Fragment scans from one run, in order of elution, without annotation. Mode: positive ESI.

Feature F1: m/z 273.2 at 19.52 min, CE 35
(86.0 | 23) / (87.1 | 18) / (88.1 | 7) / (112.1 | 4) / (113.1 | 5) / (130.1 | 24) / (131.1 | 36) / (132.1 | 22) / (133.2 | 13) / (134.1 | 5) / (168.2 | 6) / (169.1 | 31) / (170.2 | 56) / (186.1 | 22) / (187.2 | 88) / (188.2 | 100) / (197.2 | 4) / (216.1 | 4) / (228.3 | 23) / (229.3 | 57) / (257.2 | 10)

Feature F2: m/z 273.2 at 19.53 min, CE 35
(86.0 | 26) / (87.2 | 8) / (112.0 | 8) / (130.1 | 42) / (131.1 | 9) / (132.1 | 25) / (133.2 | 4) / (168.2 | 41) / (169.1 | 14) / (186.2 | 100) / (187.2 | 36) / (227.2 | 30) / (228.3 | 22) / (254.0 | 5) / (255.2 | 6) / (256.1 | 5)

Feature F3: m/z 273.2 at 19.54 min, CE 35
(86.0 | 28) / (87.2 | 12) / (112.1 | 7) / (113.1 | 5) / (130.1 | 39) / (131.0 | 22) / (132.1 | 24) / (133.1 | 12) / (168.1 | 27) / (169.2 | 32) / (186.1 | 77) / (187.1 | 100) / (196.1 | 5) / (227.3 | 15) / (228.3 | 50) / (256.1 | 8)

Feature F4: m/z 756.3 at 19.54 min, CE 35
(472.3 | 8) / (480.2 | 5) / (589.2 | 9) / (591.4 | 5) / (607.3 | 11) / (617.2 | 31) / (635.2 | 100) / (710.3 | 6) / (720.2 | 8) / (728.3 | 7) / (738.2 | 66)

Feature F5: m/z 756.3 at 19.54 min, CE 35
(472.2 | 6) / (480.2 | 5) / (589.3 | 6) / (590.4 | 5) / (591.2 | 6) / (607.2 | 9) / (617.2 | 28) / (618.2 | 12) / (635.1 | 100) / (636.1 | 40) / (710.2 | 5) / (711.2 | 5) / (720.3 | 6) / (721.3 | 5) / (728.3 | 5) / (738.2 | 49) / (739.3 | 35)

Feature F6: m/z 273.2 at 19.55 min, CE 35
(86.1 | 29) / (87.1 | 24) / (88.1 | 5) / (112.1 | 6) / (113.1 | 9) / (130.1 | 30) / (131.1 | 46) / (132.2 | 29) / (133.2 | 11) / (134.1 | 9) / (168.3 | 13) / (169.1 | 42) / (170.1 | 42) / (186.1 | 27) / (187.2 | 96) / (188.2 | 100) / (215.1 | 11) / (216.1 | 4) / (228.3 | 18) / (229.3 | 69) / (257.2 | 29) / (266.4 | 6)

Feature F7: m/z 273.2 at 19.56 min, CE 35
(86.1 | 29) / (87.1 | 5) / (112.0 | 8) / (130.2 | 38) / (131.0 | 7) / (132.1 | 16) / (168.1 | 35) / (169.2 | 16) / (186.1 | 100) / (187.2 | 38) / (196.0 | 9) / (214.1 | 7) / (227.2 | 35) / (228.3 | 23) / (254.2 | 8) / (255.2 | 6) / (256.2 | 9)

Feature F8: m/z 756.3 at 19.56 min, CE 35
(472.2 | 7) / (480.3 | 6) / (589.2 | 8) / (591.2 | 7) / (607.3 | 11) / (617.2 | 32) / (635.1 | 100) / (710.3 | 8) / (720.4 | 8) / (728.4 | 5) / (738.1 | 83)

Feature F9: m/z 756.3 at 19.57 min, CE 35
(472.2 | 7) / (480.2 | 4) / (589.2 | 5) / (590.4 | 5) / (591.2 | 5) / (607.2 | 10) / (608.2 | 4) / (617.2 | 23) / (618.3 | 14) / (635.1 | 100) / (636.2 | 39) / (710.3 | 5) / (711.3 | 5) / (720.3 | 5) / (721.3 | 5) / (728.3 | 5) / (729.4 | 4) / (738.2 | 57) / (739.3 | 40)

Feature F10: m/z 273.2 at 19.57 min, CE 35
(86.0 | 24) / (87.1 | 12) / (112.1 | 10) / (113.1 | 5) / (130.0 | 36) / (131.1 | 21) / (132.0 | 19) / (133.1 | 10) / (168.0 | 16) / (169.1 | 46) / (186.1 | 42) / (187.2 | 100) / (196.1 | 8) / (215.2 | 4) / (228.2 | 62) / (251.0 | 4) / (251.9 | 6) / (253.1 | 4) / (256.1 | 25) / (265.0 | 9)

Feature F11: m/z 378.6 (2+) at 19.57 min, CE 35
(318.3 | 7) / (355.6 | 5) / (364.8 | 27) / (369.7 | 100)

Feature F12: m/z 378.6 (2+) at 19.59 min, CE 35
(364.9 | 11) / (369.9 | 100) / (370.7 | 13)

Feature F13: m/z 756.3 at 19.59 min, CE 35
(472.2 | 6) / (480.2 | 5) / (589.2 | 6) / (591.3 | 5) / (607.2 | 9) / (617.2 | 27) / (635.1 | 90) / (710.3 | 6) / (720.3 | 7) / (728.4 | 5) / (738.2 | 100)

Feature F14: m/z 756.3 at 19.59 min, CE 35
(472.3 | 7) / (480.2 | 5) / (589.2 | 7) / (591.2 | 7) / (607.2 | 10) / (617.3 | 28) / (618.3 | 13) / (635.1 | 100) / (636.2 | 43) / (710.3 | 6) / (720.2 | 6) / (721.3 | 5) / (728.3 | 5) / (738.3 | 87) / (739.2 | 58)

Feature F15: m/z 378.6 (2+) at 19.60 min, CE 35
(364.9 | 11) / (369.9 | 100)

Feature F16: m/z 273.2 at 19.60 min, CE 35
(86.1 | 31) / (112.1 | 7) / (114.2 | 8) / (130.2 | 38) / (132.0 | 18) / (168.2 | 47) / (186.1 | 100) / (214.1 | 5) / (227.3 | 47) / (245.3 | 5) / (255.1 | 27) / (256.2 | 5) / (264.0 | 12) / (264.8 | 4)

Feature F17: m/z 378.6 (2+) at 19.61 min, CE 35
(365.0 | 6) / (369.9 | 100) / (370.7 | 15)

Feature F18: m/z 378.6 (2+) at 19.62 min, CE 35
(364.9 | 7) / (369.9 | 100)

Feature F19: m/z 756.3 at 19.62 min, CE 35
(589.2 | 4) / (607.1 | 6) / (617.2 | 17) / (635.1 | 54) / (710.3 | 4) / (720.3 | 4) / (738.2 | 100)

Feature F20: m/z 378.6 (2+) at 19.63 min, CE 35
(365.1 | 5) / (370.3 | 100)

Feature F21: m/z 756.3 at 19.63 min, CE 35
(472.3 | 4) / (480.2 | 4) / (589.2 | 4) / (591.2 | 5) / (607.3 | 6) / (617.2 | 19) / (618.3 | 9) / (635.2 | 71) / (636.2 | 29) / (710.3 | 4) / (720.3 | 5) / (721.3 | 4) / (738.3 | 100) / (739.3 | 60)

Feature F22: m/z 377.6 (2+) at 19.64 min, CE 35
(369.9 | 100) / (370.7 | 15)

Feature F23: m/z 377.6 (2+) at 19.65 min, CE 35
(364.9 | 6) / (369.9 | 100)

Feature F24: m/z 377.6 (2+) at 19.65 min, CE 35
(370.3 | 100)

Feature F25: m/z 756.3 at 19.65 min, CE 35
(607.2 | 6) / (617.2 | 15) / (634.5 | 4) / (635.1 | 39) / (720.3 | 4) / (738.2 | 100)

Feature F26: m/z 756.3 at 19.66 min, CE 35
(472.3 | 4) / (480.2 | 4) / (589.3 | 4) / (607.4 | 6) / (617.2 | 17) / (618.2 | 9) / (635.1 | 65) / (636.2 | 27) / (710.3 | 5) / (720.3 | 5) / (721.3 | 4) / (728.3 | 4) / (738.2 | 100) / (739.3 | 67)

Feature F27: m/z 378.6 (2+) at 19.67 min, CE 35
(370.0 | 100)

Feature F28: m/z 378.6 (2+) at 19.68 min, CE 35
(364.9 | 6) / (369.9 | 100)

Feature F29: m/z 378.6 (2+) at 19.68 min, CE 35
(370.3 | 100)

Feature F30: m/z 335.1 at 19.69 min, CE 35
(188.1 | 57) / (189.1 | 65) / (205.1 | 88) / (206.1 | 100) / (317.2 | 7) / (318.2 | 6)

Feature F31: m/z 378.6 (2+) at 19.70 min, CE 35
(364.9 | 6) / (369.6 | 94) / (370.4 | 100)

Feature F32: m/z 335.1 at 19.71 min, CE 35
(188.1 | 51) / (189.1 | 62) / (205.1 | 81) / (206.1 | 100) / (317.1 | 6) / (318.1 | 7)

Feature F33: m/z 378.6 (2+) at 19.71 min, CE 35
(369.9 | 100)

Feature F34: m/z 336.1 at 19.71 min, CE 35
(188.2 | 31) / (189.1 | 63) / (190.1 | 53) / (205.2 | 55) / (206.2 | 100) / (207.1 | 87) / (318.2 | 9) / (319.1 | 7)

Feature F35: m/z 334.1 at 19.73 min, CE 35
(188.1 | 45) / (189.1 | 60) / (205.1 | 79) / (206.1 | 100) / (317.2 | 6) / (318.2 | 6)

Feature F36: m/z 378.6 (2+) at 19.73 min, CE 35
(369.7 | 100)

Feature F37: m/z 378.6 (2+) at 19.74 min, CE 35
(369.9 | 100)

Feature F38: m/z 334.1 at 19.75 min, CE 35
(188.1 | 72) / (189.0 | 29) / (205.1 | 100) / (206.1 | 37) / (317.2 | 5)

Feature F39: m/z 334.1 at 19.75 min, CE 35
(188.1 | 50) / (189.1 | 54) / (205.1 | 73) / (206.1 | 100) / (317.1 | 5) / (318.2 | 7)

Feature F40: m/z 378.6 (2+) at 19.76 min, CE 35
(369.7 | 100)

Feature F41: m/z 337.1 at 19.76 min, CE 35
(188.1 | 13) / (189.2 | 42) / (190.2 | 58) / (191.1 | 41) / (205.2 | 25) / (206.1 | 57) / (207.1 | 100) / (208.1 | 65) / (319.2 | 13) / (320.3 | 6)

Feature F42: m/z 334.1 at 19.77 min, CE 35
(188.1 | 66) / (189.1 | 27) / (205.1 | 100) / (206.1 | 34) / (229.1 | 6) / (317.1 | 5)

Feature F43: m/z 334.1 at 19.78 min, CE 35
(188.2 | 52) / (189.1 | 58) / (205.0 | 80) / (206.1 | 100) / (317.1 | 6) / (318.2 | 6)

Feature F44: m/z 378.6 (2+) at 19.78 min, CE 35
(369.7 | 100)

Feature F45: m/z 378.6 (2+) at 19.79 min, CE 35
(369.9 | 100)

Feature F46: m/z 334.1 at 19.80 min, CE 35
(188.1 | 65) / (189.1 | 27) / (205.1 | 100) / (206.2 | 36) / (229.0 | 10) / (230.1 | 7) / (317.2 | 5)

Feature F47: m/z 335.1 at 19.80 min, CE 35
(188.1 | 55) / (189.1 | 70) / (205.2 | 99) / (206.1 | 100) / (231.1 | 6) / (317.2 | 8) / (318.1 | 7)

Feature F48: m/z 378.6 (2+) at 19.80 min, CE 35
(369.7 | 100)

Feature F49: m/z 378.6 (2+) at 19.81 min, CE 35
(369.9 | 100)

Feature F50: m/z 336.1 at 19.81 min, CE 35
(188.1 | 33) / (189.2 | 75) / (190.1 | 52) / (205.2 | 63) / (206.1 | 100) / (207.1 | 94) / (232.1 | 6) / (290.3 | 5) / (318.2 | 11) / (319.2 | 8)

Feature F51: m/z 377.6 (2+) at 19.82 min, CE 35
(369.9 | 100) / (370.7 | 20)

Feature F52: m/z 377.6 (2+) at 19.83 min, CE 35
(364.9 | 4) / (369.9 | 100)

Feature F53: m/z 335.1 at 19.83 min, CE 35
(188.1 | 56) / (189.1 | 62) / (205.1 | 91) / (206.1 | 100) / (230.1 | 7) / (231.2 | 9) / (288.3 | 4) / (289.2 | 7) / (317.1 | 12) / (318.2 | 6)

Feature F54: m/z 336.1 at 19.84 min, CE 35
(188.2 | 35) / (189.2 | 66) / (190.1 | 57) / (205.1 | 51) / (206.1 | 100) / (207.1 | 97) / (231.1 | 6) / (232.1 | 9) / (289.2 | 6) / (290.3 | 12) / (318.1 | 13) / (319.1 | 8) / (326.8 | 4)

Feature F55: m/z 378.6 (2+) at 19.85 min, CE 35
(318.2 | 5) / (365.0 | 7) / (369.2 | 12) / (370.0 | 100) / (370.7 | 18)

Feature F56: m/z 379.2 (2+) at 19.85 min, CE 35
(364.9 | 9) / (369.8 | 100)

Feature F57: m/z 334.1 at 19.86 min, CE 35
(188.1 | 60) / (205.1 | 100) / (229.2 | 5) / (230.2 | 12) / (288.1 | 10) / (316.1 | 8)

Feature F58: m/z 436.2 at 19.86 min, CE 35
(251.2 | 8) / (272.1 | 7) / (279.1 | 69) / (280.2 | 44) / (289.2 | 29) / (290.2 | 21) / (297.1 | 51) / (298.1 | 35) / (299.2 | 11) / (307.2 | 14) / (308.2 | 9) / (390.3 | 21) / (391.3 | 31) / (392.3 | 9) / (394.2 | 86) / (395.2 | 100) / (401.2 | 8) / (418.2 | 53) / (419.2 | 94) / (420.2 | 11) / (427.4 | 16) / (428.3 | 11)

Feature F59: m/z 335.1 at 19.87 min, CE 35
(188.1 | 55) / (189.1 | 63) / (205.1 | 89) / (206.1 | 100) / (230.1 | 6) / (231.2 | 12) / (288.3 | 5) / (289.2 | 12) / (317.2 | 16) / (318.1 | 7) / (326.2 | 4)

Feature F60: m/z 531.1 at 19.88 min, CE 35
(282.8 | 24) / (377.2 | 14) / (378.2 | 6) / (394.5 | 8) / (395.1 | 72) / (396.1 | 51) / (469.7 | 6) / (488.4 | 6) / (494.7 | 6) / (495.3 | 9) / (496.2 | 10) / (502.2 | 10) / (503.2 | 9) / (504.3 | 6) / (512.2 | 32) / (513.1 | 100) / (514.1 | 61) / (515.1 | 17) / (521.2 | 14) / (521.8 | 15) / (522.5 | 23) / (523.4 | 16)

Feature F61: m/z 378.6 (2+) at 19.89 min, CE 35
(146.0 | 6) / (174.0 | 14) / (175.1 | 5) / (309.9 | 6) / (318.2 | 7) / (342.1 | 5) / (360.0 | 6) / (361.1 | 4) / (364.6 | 18) / (365.3 | 8) / (369.7 | 100)

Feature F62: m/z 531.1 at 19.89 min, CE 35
(284.9 | 5) / (386.2 | 4) / (397.0 | 16) / (411.2 | 5) / (412.2 | 9) / (451.6 | 6) / (470.5 | 5) / (472.3 | 5) / (473.5 | 6) / (488.6 | 9) / (489.4 | 10) / (497.2 | 13) / (501.1 | 7) / (505.4 | 12) / (510.1 | 5) / (510.8 | 6) / (514.2 | 30) / (515.2 | 100) / (516.4 | 9) / (521.6 | 10) / (523.5 | 17) / (524.4 | 37)

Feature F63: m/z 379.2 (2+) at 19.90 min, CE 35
(146.1 | 4) / (174.1 | 9) / (309.8 | 4) / (318.3 | 8) / (364.7 | 13) / (365.3 | 15) / (369.9 | 100)

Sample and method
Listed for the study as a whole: Physcomitrium patens, blank sample
Instrument: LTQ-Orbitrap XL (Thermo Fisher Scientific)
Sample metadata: tissue: gametophore; treatment: 14C treatment; strain: Gransden; organism: Physcomitrium patens
Study: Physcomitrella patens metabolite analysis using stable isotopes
